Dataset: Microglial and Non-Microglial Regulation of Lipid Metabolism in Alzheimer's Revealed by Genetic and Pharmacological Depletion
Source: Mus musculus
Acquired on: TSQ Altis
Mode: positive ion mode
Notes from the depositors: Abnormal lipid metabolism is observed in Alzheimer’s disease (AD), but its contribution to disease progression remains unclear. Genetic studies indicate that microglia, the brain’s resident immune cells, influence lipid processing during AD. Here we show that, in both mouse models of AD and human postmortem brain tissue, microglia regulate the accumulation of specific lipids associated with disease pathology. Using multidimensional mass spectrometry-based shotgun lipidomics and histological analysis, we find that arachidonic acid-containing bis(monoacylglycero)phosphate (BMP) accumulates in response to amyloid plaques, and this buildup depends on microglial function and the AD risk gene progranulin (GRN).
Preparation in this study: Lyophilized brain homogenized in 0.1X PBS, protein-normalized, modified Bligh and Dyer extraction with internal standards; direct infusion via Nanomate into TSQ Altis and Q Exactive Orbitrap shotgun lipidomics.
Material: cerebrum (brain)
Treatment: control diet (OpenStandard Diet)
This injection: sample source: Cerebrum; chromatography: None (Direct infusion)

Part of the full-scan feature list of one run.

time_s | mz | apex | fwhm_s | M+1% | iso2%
590 | 966.5 | 2.6e5 | 170 | - | -
590 | 971.4 | 2.6e5 | 190 | - | -
590 | 965.4 | 2.5e5 | 147 | - | -
590 | 974.1 | 2.4e5 | 150 | - | -
590 | 906.1 | 2.3e5 | 31 | - | -
590 | 968.2 | 2.3e5 | 141 | - | -
590 | 945.2 | 2.2e5 | 14 | - | -
590 | 937.2 | 2.1e5 | 136 | - | -
590 | 703.1 | 2.1e5 | 10 | - | -
591 | 992.6 | 2.5e5 | 145 | - | -
591 | 609.6 | 2.2e5 | 10 | - | -
591 | 933.6 | 2.1e5 | 9 | - | -
591 | 513.2 | 1.6e5 | 12 | - | -
592 | 971.8 | 2.6e5 | 160 | - | -
592 | 959.5 | 2.4e5 | 146 | - | -
592 | 574.9 | 2.4e5 | 13 | - | -
592 | 998.0 | 2.4e5 | 143 | - | -
592 | 956.6 | 2.4e5 | 8 | - | -
592 | 395.1 | 2.3e5 | 60 | - | -
592 | 596.9 | 2.0e5 | 10 | - | -
592 | 643.4 | 1.6e5 | 8 | - | -
593 | 921.4 | 2.7e5 | 12 | - | -
593 | 946.2 | 2.7e5 | 184 | - | -
593 | 881.5 | 2.6e5 | 172 | - | -
593 | 982.4 | 2.3e5 | 8 | - | -
593 | 994.1 | 2.1e5 | 152 | - | -
593 | 576.3 | 2.0e5 | 7 | - | -
593 | 567.0 | 1.9e5 | 144 | - | -
593 | 475.2 | 1.8e5 | 10 | - | -
595 | 437.2 | 2.5e5 | 60 | - | -
595 | 964.4 | 2.5e5 | 140 | - | -
595 | 385.1 | 2.5e5 | 60 | - | -
595 | 973.1 | 2.5e5 | 149 | - | -
595 | 939.9 | 2.1e5 | 16 | - | -
595 | 634.6 | 2.0e5 | 17 | - | -
595 | 520.3 | 1.8e5 | 159 | - | -
595 | 473.2 | 1.8e5 | 23 | - | -
595 | 424.2 | 1.4e5 | 8 | - | -
596 | 949.7 | 2.4e5 | 34 | - | -
596 | 640.4 | 2.1e5 | 178 | - | -
596 | 481.2 | 2.1e5 | 51 | - | -
597 | 939.4 | 2.7e5 | 164 | - | -
597 | 889.6 | 2.6e5 | 139 | - | -
597 | 972.8 | 2.6e5 | 155 | - | -
597 | 617.4 | 2.6e5 | 130 | - | -
597 | 960.8 | 2.5e5 | 137 | - | -
597 | 387.1 | 2.5e5 | 60 | - | -
597 | 426.2 | 2.4e5 | 60 | - | -
597 | 598.1 | 2.3e5 | 175 | - | -
597 | 953.8 | 2.0e5 | 141 | - | -
599 | 885.2 | 2.7e5 | 127 | - | -
599 | 962.8 | 2.7e5 | 154 | - | -
599 | 977.5 | 2.5e5 | 145 | - | -
599 | 956.1 | 2.3e5 | 149 | - | -
599 | 514.3 | 2.3e5 | 141 | - | -
599 | 614.6 | 2.3e5 | 160 | - | -
599 | 997.0 | 2.2e5 | 139 | - | -
599 | 931.3 | 2.1e5 | 137 | - | -
599 | 586.7 | 2.0e5 | 161 | - | -
599 | 410.3 | 1.9e5 | 26 | - | -
599 | 584.2 | 1.6e5 | 142 | - | -
600 | 883.0 | 2.7e5 | 156 | - | -
600 | 925.3 | 2.5e5 | 149 | - | -
600 | 983.5 | 2.4e5 | 138 | - | -
600 | 921.8 | 2.4e5 | 146 | - | -
600 | 908.3 | 2.4e5 | 133 | - | -
600 | 932.2 | 2.4e5 | 132 | - | -
600 | 662.5 | 2.2e5 | 154 | - | -
600 | 633.1 | 2.2e5 | 146 | - | -
600 | 591.3 | 2.0e5 | 151 | - | -
600 | 564.3 | 1.9e5 | 177 | - | -
600 | 524.2 | 1.5e5 | 135 | - | -
601 | 981.8 | 2.7e5 | 130 | - | -
601 | 957.6 | 2.7e5 | 180 | - | -
601 | 948.2 | 2.5e5 | 141 | - | -
601 | 637.7 | 2.5e5 | 134 | - | -
601 | 974.5 | 2.4e5 | 126 | - | -
601 | 952.6 | 2.4e5 | 141 | - | -
601 | 973.8 | 2.3e5 | 130 | - | -
601 | 992.9 | 2.2e5 | 130 | - | -
601 | 585.2 | 2.2e5 | 145 | - | -
601 | 661.2 | 2.1e5 | 145 | - | -
601 | 626.6 | 1.8e5 | 135 | - | -
601 | 610.4 | 1.8e5 | 154 | - | -
722 | 875.2 | 2.6e5 | 157 | - | -
722 | 996.1 | 2.4e5 | 130 | - | -
722 | 715.9 | 2.3e5 | 132 | - | -
722 | 609.6 | 2.1e5 | 139 | - | -
723 | 565.4 | 2.7e5 | 145 | - | -
723 | 663.3 | 2.4e5 | 167 | - | -
723 | 664.3 | 2.1e5 | 123 | - | -
723 | 990.0 | 2.0e5 | 129 | - | -
724 | 995.5 | 2.3e5 | 8 | - | -
724 | 945.3 | 2.2e5 | 8 | - | -
724 | 650.8 | 1.5e5 | 12 | - | -
725 | 890.0 | 2.5e5 | 21 | - | -
725 | 961.9 | 2.3e5 | 6 | - | -
725 | 931.8 | 2.2e5 | 126 | - | -
725 | 666.8 | 2.2e5 | 6 | - | -
725 | 578.5 | 1.9e5 | 139 | - | -
